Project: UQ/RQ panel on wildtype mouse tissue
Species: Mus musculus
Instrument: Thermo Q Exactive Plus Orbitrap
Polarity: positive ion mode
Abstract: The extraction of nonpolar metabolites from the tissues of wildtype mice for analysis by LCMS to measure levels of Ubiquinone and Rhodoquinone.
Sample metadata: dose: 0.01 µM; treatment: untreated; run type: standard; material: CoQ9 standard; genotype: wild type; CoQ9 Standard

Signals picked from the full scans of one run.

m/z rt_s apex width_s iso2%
807.6 488 9.7e3 2 -
970.7 488 9.5e3 6 -
846.6 488 9.5e3 9 -
817.5 488 8.6e3 2 -
779.6 488 8.6e3 6 -
634.5 489 4.1e4 31 -
639.6 489 1.0e4 2 -
657.5 489 1.6e4 3 -
829.6 489 1.2e4 3 -
833.5 489 1.1e4 20 -
610.2 489 8.4e3 0 -
848.6 489 9.0e3 2 -
686.4 489 5.3e4 2 -
620.4 489 4.3e4 6 -
659.5 489 1.4e4 2 -
628.5 490 2.3e4 2 -
857.7 490 1.8e4 2 -
697.6 490 1.3e4 2 -
618.6 490 9.0e3 5 -
643.5 490 9.0e3 5 -
639.6 490 1.1e4 1 -
934.9 490 1.2e4 40 -
641.6 490 8.8e3 2 -
610.2 490 8.7e3 2 -
911.3 490 1.8e4 12 -
682.8 490 1.1e4 5 -
949.3 490 2.0e4 12 -
829.6 490 8.7e3 1 -
668.6 491 3.5e4 1 -
662.7 491 1.3e4 1 -
757.6 491 9.5e3 2 -
790.6 491 8.7e3 12 -
668.6 491 3.4e4 2 -
697.6 491 1.4e4 2 -
951.3 491 1.0e4 13 -
642.5 491 1.5e4 2 -
840.7 491 1.3e4 3 -
661.5 491 1.1e4 2 -
928.2 492 3.7e4 12 -
857.7 492 2.0e4 1 -
657.5 492 1.4e4 2 -
659.5 492 1.3e4 2 -
714.7 492 1.2e4 3 -
698.8 492 1.0e4 3 -
662.7 492 1.0e4 3 -
686.4 492 5.2e4 3 -
930.2 492 2.2e4 10 -
611.6 492 1.2e4 1 -
962.7 492 9.5e3 3 -
771.6 492 8.8e3 3 -
948.3 492 2.1e4 12 -
703.5 492 1.6e4 1 -
927.2 492 3.9e4 12 -
642.5 492 1.2e4 1 -
826.6 492 8.8e3 8 -
857.7 493 2.2e4 3 -
646.8 493 1.1e4 1 -
757.5 493 1.1e4 1 -
697.6 493 1.3e4 1 -
668.6 493 4.2e4 2 -
639.6 493 1.2e4 2 -
642.5 493 1.7e4 3 -
888.7 493 1.1e4 3 -
950.3 493 1.7e4 12 -
657.5 493 1.6e4 1 -
659.5 493 1.4e4 1 -
829.6 493 1.2e4 5 -
684.4 493 9.8e3 2 -
638.6 493 2.4e4 1 -
618.6 493 8.6e3 3 -
628.5 494 2.1e4 1 -
661.5 494 1.1e4 3 -
849.6 494 1.0e4 6 -
610.6 494 2.8e4 2 -
629.5 494 1.6e4 3 -
657.5 494 1.4e4 1 -
729.4 494 8.9e3 7 -
600.6 494 1.5e4 1 -
659.5 494 1.3e4 3 -
697.6 494 1.2e4 2 -
877.7 494 1.1e4 4 -
668.6 494 3.3e4 1 -
771.6 494 1.1e4 2 -
817.6 494 9.4e3 2 -
613.6 494 3.5e4 2 -
844.7 494 1.1e4 2 -
646.8 495 1.7e4 2 -
610.6 495 2.3e4 2 -
915.7 495 5.0e4 14 -
604.5 495 3.2e4 4 -
703.4 495 3.0e4 26 -
696.6 495 2.7e4 1 -
857.7 495 2.4e4 4 -
616.6 495 2.4e4 1 -
841.7 495 2.3e4 63 -
628.5 495 2.2e4 1 -
657.5 495 1.7e4 1 -
630.8 495 1.7e4 7 -
646.8 495 1.5e4 3 -
888.7 495 1.4e4 1 -
769.6 495 1.4e4 2 -
931.2 495 1.3e4 10 -
833.6 495 1.2e4 3 -
714.7 495 1.2e4 6 -
662.7 495 1.2e4 1 -
816.6 495 1.1e4 25 -
846.6 495 9.1e3 2 -
626.6 495 9.1e3 1 -
875.7 495 8.6e3 1 -
668.6 495 3.5e4 1 -
929.2 495 3.4e4 12 -
757.6 495 1.1e4 2 -
782.6 496 1.1e4 2 -
906.9 496 8.9e3 2 -
638.6 496 2.5e4 1 -
661.5 496 1.1e4 4 -
620.4 496 4.4e4 4 -
628.5 496 2.0e4 1 -
642.5 496 1.9e4 1 -
697.6 496 1.5e4 1 -
656.5 496 8.9e3 2 -
668.6 496 3.8e4 2 -
640.6 496 2.0e4 51 -
662.7 496 9.6e3 1 -
610.2 496 9.6e3 5 -
600.5 496 2.0e4 9 -
610.6 497 2.5e4 1 -
638.6 497 2.2e4 1 -
943.7 497 2.1e4 1 -
657.5 497 1.5e4 1 -
771.6 497 1.1e4 3 -
804.6 497 9.5e3 3 -
975.7 497 9.1e3 3 -
662.7 497 1.0e4 1 -
642.5 497 1.6e4 7 -
628.5 497 2.3e4 2 -
843.7 497 1.2e4 1 -
682.8 497 9.7e3 2 -
618.6 497 9.2e3 5 -
831.6 497 8.5e3 10 -
610.6 498 2.3e4 2 -
621.4 498 2.2e4 1 -
691.5 498 1.3e4 6 -
659.5 498 1.2e4 1 -
639.6 498 1.2e4 3 -
704.5 498 1.1e4 8 -
780.6 498 9.9e3 2 -
843.7 498 1.1e4 1 -
646.7 498 1.1e4 2 -
628.5 498 2.2e4 3 -
888.7 498 1.3e4 3 -
662.7 498 1.2e4 1 -
873.7 498 9.9e3 12 -
643.5 498 9.7e3 7 -
764.6 498 8.7e3 9 -
659.5 498 1.0e4 1 -
661.5 498 1.1e4 2 -
846.6 498 9.0e3 8 -
668.6 498 3.8e4 2 -
696.7 499 2.9e4 3 -
689.5 499 1.0e4 4 -
643.5 499 9.3e3 3 -
744.6 499 1.0e4 7 -
843.7 499 1.0e4 1 -
698.8 499 8.6e3 1 -
613.6 499 3.3e4 1 -
682.8 499 8.5e3 5 -
620.4 499 4.0e4 1 -
943.7 499 2.0e4 2 -
877.7 499 9.8e3 2 -
766.8 499 8.8e3 5 -
829.6 499 1.3e4 3 -
731.5 499 1.1e4 4 -
698.8 499 1.0e4 2 -
860.7 499 9.7e3 11 -
772.6 499 9.5e3 5 -
600.6 500 1.7e4 8 -
697.6 500 1.3e4 2 -
780.6 500 9.1e3 1 -
831.6 500 9.0e3 1 -
620.4 500 4.1e4 2 -
752.5 500 2.0e4 101 -
661.5 500 1.1e4 1 -
641.6 500 1.1e4 3 -
771.6 500 1.0e4 3 -
659.5 500 1.5e4 1 -
657.5 500 1.3e4 1 -
606.4 500 9.1e3 6 -
633.6 500 8.8e3 9 -
610.6 500 2.3e4 2 -
857.7 500 1.8e4 1 -
843.7 500 1.2e4 3 -
645.5 500 1.2e4 1 -
641.6 500 8.9e3 1 -
717.5 500 1.0e4 8 -
656.5 500 9.7e3 1 -
700.5 500 9.5e3 3 -
610.2 501 9.3e3 9 -
659.5 501 1.3e4 2 -
791.6 501 1.0e4 1 -
684.4 501 1.0e4 3 -
730.7 501 9.8e3 5 -
618.6 501 9.7e3 2 -
833.6 501 8.7e3 4 -
628.5 501 2.4e4 2 -
610.6 501 2.3e4 1 -
639.6 501 1.2e4 3 -
646.5 501 1.1e4 1 -
668.6 501 3.6e4 1 -
696.6 501 2.4e4 1 -
629.5 501 2.0e4 6 -
857.7 501 2.0e4 1 -
835.6 501 1.5e4 2 -
646.8 501 1.4e4 1 -
714.7 501 1.2e4 1 -
757.6 501 1.1e4 1 -
828.6 501 1.0e4 2 -
817.6 501 1.0e4 5 -
850.7 501 9.1e3 11 -
730.6 501 1.3e4 23 -
661.5 501 1.3e4 4 -
888.7 501 1.2e4 5 -
698.8 501 1.1e4 2 -
962.8 501 1.1e4 1 -
656.5 501 9.7e3 2 -
975.7 501 8.4e3 2 -
615.6 502 5.0e4 2 -
743.5 502 8.6e3 2 -
771.6 502 9.2e3 2 -
660.5 502 1.7e4 34 -
857.7 502 1.7e4 1 -
829.6 502 9.0e3 2 -
628.5 502 2.3e4 2 -
853.7 502 1.1e4 2 -
668.6 503 3.2e4 1 -
696.6 503 2.5e4 2 -
657.5 503 1.3e4 2 -
757.6 503 1.2e4 1 -
662.7 503 1.0e4 2 -
629.5 503 1.7e4 2 -
843.7 503 1.1e4 3 -
643.5 503 8.7e3 4 -
639.6 503 1.0e4 2 -
843.7 503 1.1e4 2 -
668.6 504 3.1e4 1 -
682.8 504 9.9e3 2 -
648.8 504 9.0e3 2 -
696.6 504 2.7e4 1 -
646.8 504 1.2e4 1 -
833.6 504 1.0e4 3 -
611.4 504 9.9e3 8 -
798.6 504 9.1e3 6 -
620.4 504 4.1e4 5 -
668.6 504 3.6e4 1 -
642.5 504 1.6e4 5 -
659.5 504 1.3e4 3 -
771.6 504 1.0e4 2 -
698.8 504 1.0e4 2 -
854.6 504 9.7e3 12 -
656.5 504 9.6e3 3 -
667.4 504 8.5e3 6 -
943.7 504 1.9e4 6 -
758.6 504 1.1e4 4 -
714.7 504 8.8e3 2 -
611.6 505 1.1e4 2 -
638.6 505 2.1e4 1 -
628.5 505 2.0e4 2 -
629.5 505 1.7e4 1 -
688.5 505 2.1e4 42 -
697.7 505 1.8e4 2 -
646.8 505 1.1e4 1 -
613.6 505 4.1e4 3 -
600.6 505 1.5e4 2 -
611.6 505 1.2e4 1 -
659.5 505 1.2e4 1 -
757.6 505 1.0e4 2 -
626.6 505 9.3e3 8 -
964.7 505 9.0e3 3 -
877.6 505 1.2e4 2 -
639.6 505 9.1e3 2 -
908.7 506 5.3e4 15 -
668.6 506 3.2e4 1 -
857.7 506 2.2e4 2 -
943.7 506 2.1e4 1 -
773.6 506 2.1e4 5 -
657.5 506 2.0e4 2 -
888.7 506 1.4e4 7 -
946.7 506 1.3e4 11 -
829.6 506 1.2e4 3 -
835.6 506 1.2e4 3 -
661.5 506 1.1e4 3 -
770.6 506 1.1e4 4 -
618.6 506 1.1e4 2 -
714.7 506 1.0e4 1 -
831.6 506 1.0e4 7 -
653.5 506 1.0e4 1 -
846.6 506 9.4e3 4 -
604.7 506 9.0e3 1 -
822.6 506 8.7e3 3 -
961.7 506 1.2e4 3 -
698.8 506 1.0e4 3 -
684.4 506 9.3e3 6 -
772.6 506 1.0e4 6 -
817.6 506 9.2e3 3 -
930.2 506 8.4e3 2 -
668.6 506 3.5e4 2 -
906.9 506 1.3e4 13 -
731.5 506 1.1e4 8 -
641.6 506 1.0e4 3 -
682.8 506 8.6e3 4 -
843.7 506 1.4e4 2 -
900.8 506 9.2e3 2 -
620.4 507 4.5e4 3 -
777.6 507 1.2e4 7 -
850.7 507 8.8e3 2 -
706.5 507 8.4e3 9 -
759.6 507 1.7e4 6 -
614.8 507 1.4e4 6 -
697.6 507 1.3e4 1 -
618.6 507 1.3e4 2 -
611.6 507 1.2e4 2 -
730.7 507 1.0e4 3 -
771.6 507 9.2e3 2 -
860.7 507 8.5e3 4 -
971.7 507 1.2e4 10 -
750.7 507 1.3e4 1 -
843.7 507 1.1e4 1 -
957.7 507 1.1e4 14 -
782.7 507 9.8e3 24 -
905.7 507 5.1e4 29 -
865.7 507 4.7e4 170 -
941.7 507 3.0e4 28 -
940.7 507 2.7e4 18 -
857.7 507 2.5e4 3 -
638.6 507 2.2e4 4 -
890.7 507 2.1e4 4 -
943.7 507 2.0e4 3 -
641.4 507 1.9e4 6 -
967.7 507 1.8e4 1 -
825.6 507 1.7e4 4 -
646.8 507 1.6e4 2 -
821.6 507 1.5e4 1 -
757.6 507 1.4e4 4 -
714.7 507 1.4e4 3 -
823.6 507 1.3e4 5 -
847.6 507 1.3e4 1 -
771.6 507 1.3e4 1 -
662.7 507 1.2e4 3 -
601.5 507 1.2e4 2 -
684.4 507 8.6e3 2 -
713.4 508 1.7e4 12 -
657.5 508 1.7e4 2 -
697.6 508 1.3e4 2 -
639.6 508 9.2e3 4 -
843.7 508 1.5e4 3 -
839.7 508 1.4e4 1 -
629.5 508 1.9e4 5 -
704.5 508 1.1e4 11 -
767.5 508 1.4e4 12 -
662.7 508 1.3e4 1 -
877.7 508 1.2e4 5 -
771.6 508 1.1e4 2 -
656.5 508 9.8e3 1 -
779.6 508 8.5e3 8 -
639.4 509 2.1e4 199 -
628.5 509 2.2e4 2 -
661.5 509 1.2e4 4 -
668.6 509 3.5e4 1 -
697.6 509 1.2e4 1 -
613.6 509 3.6e4 1 -
610.6 509 2.4e4 0 -
943.7 509 2.0e4 1 -
698.8 509 1.0e4 1 -
657.5 509 1.6e4 2 -
830.6 509 1.1e4 5 -
877.7 509 1.1e4 3 -
662.7 509 9.4e3 1 -
646.8 510 1.6e4 2 -
773.6 510 1.6e4 2 -
822.6 510 9.0e3 4 -
696.6 510 2.6e4 2 -
829.6 510 1.3e4 4 -
656.5 510 1.0e4 3 -
717.6 510 1.0e4 5 -
798.7 510 8.6e3 2 -
610.6 510 2.5e4 2 -
757.6 510 1.2e4 2 -
975.7 510 8.5e3 2 -
857.6 510 2.1e4 1 -
639.6 510 1.1e4 2 -
697.7 510 1.3e4 2 -
815.6 510 1.2e4 4 -
700.6 510 1.0e4 6 -
689.5 511 9.9e3 4 -
725.5 511 8.4e3 7 -
682.8 511 9.1e3 1 -
606.4 511 1.1e4 2 -
843.7 511 1.2e4 1 -
661.5 511 1.2e4 2 -
730.7 511 1.0e4 7 -
